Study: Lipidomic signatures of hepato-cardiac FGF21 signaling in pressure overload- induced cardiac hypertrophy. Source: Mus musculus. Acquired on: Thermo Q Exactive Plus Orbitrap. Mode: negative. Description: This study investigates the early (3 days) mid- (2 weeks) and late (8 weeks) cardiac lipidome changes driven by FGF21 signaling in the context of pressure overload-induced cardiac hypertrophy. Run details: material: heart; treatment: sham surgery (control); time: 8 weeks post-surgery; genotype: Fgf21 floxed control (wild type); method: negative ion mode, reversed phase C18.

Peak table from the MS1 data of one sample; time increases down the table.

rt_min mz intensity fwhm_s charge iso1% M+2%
8.36 179.859 1.7e5 10 - - -
8.36 182.860 1.5e5 12 - - -
8.36 176.858 1.3e5 12 - - -
8.36 179.856 1.2e5 8 - - -
8.36 523.023 8.8e4 6 - - -
8.36 527.034 8.4e4 10 - - -
8.36 922.580 8.3e4 5 - - -
8.36 577.032 8.2e4 8 - - -
8.36 495.029 7.9e4 15 - - -
8.36 465.018 7.5e4 19 - - -
8.36 513.019 7.4e4 11 - - -
8.36 663.047 6.4e4 8 - - -
8.36 824.454 5.9e4 7 - - -
8.36 208.848 5.9e4 7 - - -
8.38 212.845 8.2e4 5 - - -
8.38 211.849 7.1e4 9 - - -
8.38 922.456 6.1e4 4 - - -
8.38 281.025 6.1e4 4 - - -
8.39 689.026 6.1e4 4 - - -
8.40 794.571 3.8e5 7 1 59 -
8.40 206.850 1.3e5 8 - - -
8.40 463.023 1.0e5 7 - - -
8.40 611.034 8.6e4 36 - - -
8.41 893.472 3.8e5 12 - - -
8.41 180.855 8.9e4 8 - - -
8.41 281.006 8.0e4 8 - - -
8.41 431.016 8.0e4 14 - - -
8.41 633.057 6.3e4 6 - - -
8.42 587.035 9.0e4 9 - - -
8.43 908.465 1.2e5 13 - - -
8.43 311.163 1.2e5 19 - - -
8.43 808.551 1.2e5 14 - - -
8.43 267.010 9.9e4 5 - - -
8.43 563.016 6.5e4 16 - - -
8.45 858.527 2.4e5 16 - - -
8.45 786.547 1.2e5 7 - - -
8.45 327.233 1.1e5 9 - - -
8.45 315.008 8.2e4 23 - - -
8.45 317.007 7.4e4 11 - - -
8.46 940.471 3.0e5 17 1 31 -
8.46 804.555 1.7e5 6 - - -
8.46 972.428 1.3e5 11 - - -
8.46 591.047 1.0e5 9 - - -
8.46 559.041 7.2e4 19 - - -
8.47 889.474 2.7e5 10 - - -
8.47 776.561 1.8e5 10 - - -
8.47 283.264 1.3e5 10 - - -
8.47 235.003 1.2e5 6 - - -
8.47 669.040 6.7e4 14 - - -
8.49 772.531 9.5e4 8 - - -
8.49 545.025 8.1e4 7 - - -
8.50 726.645 1.0e5 18 - - -
8.50 625.050 9.1e4 7 - - -
8.50 180.855 8.8e4 9 - - -
8.50 433.012 7.7e4 21 - - -
8.50 495.029 6.9e4 20 - - -
8.51 883.618 2.6e5 11 - - -
8.51 178.857 1.8e5 5 - - -
8.51 789.810 1.4e5 4 - - -
8.51 187.097 6.0e4 15 - - -
8.52 938.471 2.5e5 16 - - -
8.52 859.531 1.7e5 3 - - -
8.52 474.286 1.0e5 11 - - -
8.52 181.856 8.9e4 6 - - -
8.52 698.514 8.2e4 8 - - -
8.52 212.997 6.4e4 6 - - -
8.54 174.860 2.8e5 9 - - -
8.54 206.850 1.7e5 6 - - -
8.54 209.849 1.3e5 7 - - -
8.54 802.617 1.2e5 10 - - -
8.54 349.013 1.0e5 25 - - -
8.54 214.846 9.7e4 20 - - -
8.54 211.849 9.4e4 6 - - -
8.54 599.035 6.6e4 10 - - -
8.54 208.848 6.0e4 8 - - -
8.54 485.025 5.9e4 12 - - -
8.55 212.849 2.5e5 20 - - -
8.55 210.848 1.4e5 7 - - -
8.55 214.851 1.1e5 5 - - -
8.55 150.888 1.0e5 7 - - -
8.55 179.856 9.7e4 9 - - -
8.55 317.005 8.3e4 3 - - -
8.55 161.912 7.1e4 12 - - -
8.55 211.846 6.4e4 3 - - -
8.55 593.044 6.3e4 81 - - -
8.56 176.858 1.5e5 8 - - -
8.56 730.619 1.1e5 34 - - -
8.56 871.583 1.0e5 8 - - -
8.56 353.025 7.9e4 31 - - -
8.56 541.051 7.7e4 8 - - -
8.56 469.030 7.5e4 62 - - -
8.56 381.020 7.0e4 18 - - -
8.56 619.020 7.0e4 4 - - -
8.56 453.018 6.8e4 12 - - -
8.56 623.054 6.1e4 9 - - -
8.56 363.029 5.8e4 9 - - -
8.56 411.010 5.8e4 8 - - -
8.56 301.012 5.7e4 21 - - -
8.58 179.859 1.6e5 6 - - -
8.58 700.530 1.4e5 9 1 36 -
8.58 968.570 6.4e4 10 - - -
8.58 543.047 6.0e4 53 - - -
8.59 691.512 1.1e5 8 - - -
8.59 257.005 6.5e4 57 - - -
8.61 736.530 1.4e5 10 1 57 -
8.61 235.109 6.7e4 122 - - -
8.61 413.026 6.5e4 10 - - -
8.62 519.027 7.2e4 59 - - -
8.62 268.986 6.1e4 63 - - -
8.64 892.608 3.2e5 12 1 58 -
8.64 690.509 2.8e5 8 - - -
8.64 265.011 6.7e4 60 - - -
8.64 253.119 6.5e4 166 - - -
8.65 1003.522 8.8e4 10 - - -
8.65 333.857 8.4e4 11 - - -
8.65 819.576 7.4e4 8 - - -
8.65 330.857 6.3e4 9 - - -
8.65 597.055 5.8e4 33 - - -
8.67 242.906 2.0e5 8 - - -
8.67 243.824 1.7e5 11 - - -
8.67 240.825 1.4e5 7 - - -
8.67 244.823 1.4e5 13 - - -
8.67 201.858 1.1e5 8 - - -
8.67 625.517 9.4e4 8 - - -
8.67 248.826 8.1e4 11 - - -
8.67 258.901 8.0e4 12 - - -
8.67 242.823 7.9e4 10 - - -
8.67 218.129 7.3e4 34 - - -
8.67 906.624 7.2e4 10 1 69 -
8.67 367.004 6.9e4 9 - - -
8.67 245.004 6.8e4 22 - - -
8.67 183.916 5.8e4 6 - - -
8.68 608.527 3.8e5 9 1 44 -
8.68 246.824 2.2e5 10 - - -
8.68 243.899 1.5e5 7 - - -
8.68 199.850 1.5e5 7 - - -
8.68 336.856 1.2e5 13 - - -
8.68 351.009 9.6e4 63 - - -
8.68 245.824 8.4e4 11 - - -
8.68 244.897 8.0e4 4 - - -
8.68 175.888 7.6e4 31 - - -
8.68 176.071 6.6e4 53 - - -
8.68 321.018 6.5e4 75 - - -
8.68 198.864 6.5e4 7 - - -
8.68 243.906 5.9e4 4 - - -
8.69 355.020 1.2e5 32 - - -
8.69 850.562 1.0e5 26 1 52 -
8.69 334.856 7.9e4 13 - - -
8.70 778.617 1.3e5 9 - - -
8.70 779.565 8.2e4 16 - - -
8.71 762.545 2.1e5 9 1 43 -
8.71 726.546 7.0e4 6 - - -
8.71 177.888 5.9e4 21 - - -
8.72 356.999 6.7e4 54 - - -
8.72 230.988 6.1e4 9 - - -
8.72 533.042 5.9e4 27 - - -
8.73 777.614 2.7e5 9 - - -
8.73 337.030 7.9e4 33 - - -
8.75 198.941 3.3e5 26 - - -
8.75 762.601 2.1e5 31 - - -
8.75 792.577 1.4e5 10 1 46 -
8.75 235.930 5.9e4 20 - - -
8.75 513.036 5.8e4 16 - - -
8.76 203.940 2.0e5 25 - - -
8.76 725.533 1.3e5 9 - - -
8.76 176.887 8.0e4 31 - - -
8.76 899.583 6.3e4 12 - - -
8.77 838.597 1.4e5 12 1 58 -
8.77 224.995 6.1e4 54 - - -
8.78 200.939 2.1e5 25 - - -
8.78 164.888 1.1e5 28 - - -
8.78 161.888 7.2e4 27 - - -
8.78 417.017 6.5e4 24 - - -
8.79 158.892 3.5e5 61 - - -
8.80 201.940 3.4e5 25 - - -
8.80 778.541 1.6e5 10 1 45 -
8.80 820.564 1.3e5 12 1 72 -
8.80 898.581 1.2e5 12 - - -
8.80 291.007 8.3e4 37 - - -
8.80 601.031 6.9e4 60 - - -
8.80 385.031 6.8e4 28 - - -
8.80 206.972 6.5e4 23 - - -
8.80 525.056 6.4e4 6 - - -
8.80 343.003 6.3e4 28 - - -
8.80 230.988 5.9e4 12 - - -
8.82 979.523 2.5e5 13 1 54 21
8.82 847.583 2.4e5 13 - - -
8.82 763.604 1.3e5 32 - - -
8.82 236.930 1.2e5 25 - - -
8.82 218.877 1.1e5 36 - - -
8.82 180.972 1.0e5 14 - - -
8.82 230.931 7.2e4 28 - - -
8.82 180.889 6.8e4 22 - - -
8.82 423.008 6.6e4 31 - - -
8.82 305.023 6.6e4 29 - - -
8.82 163.888 6.2e4 12 - - -
8.82 657.057 6.0e4 70 - - -
8.82 403.022 6.0e4 34 - - -
8.83 770.572 2.3e5 12 1 45 -
8.83 944.570 2.0e5 13 1 53 -
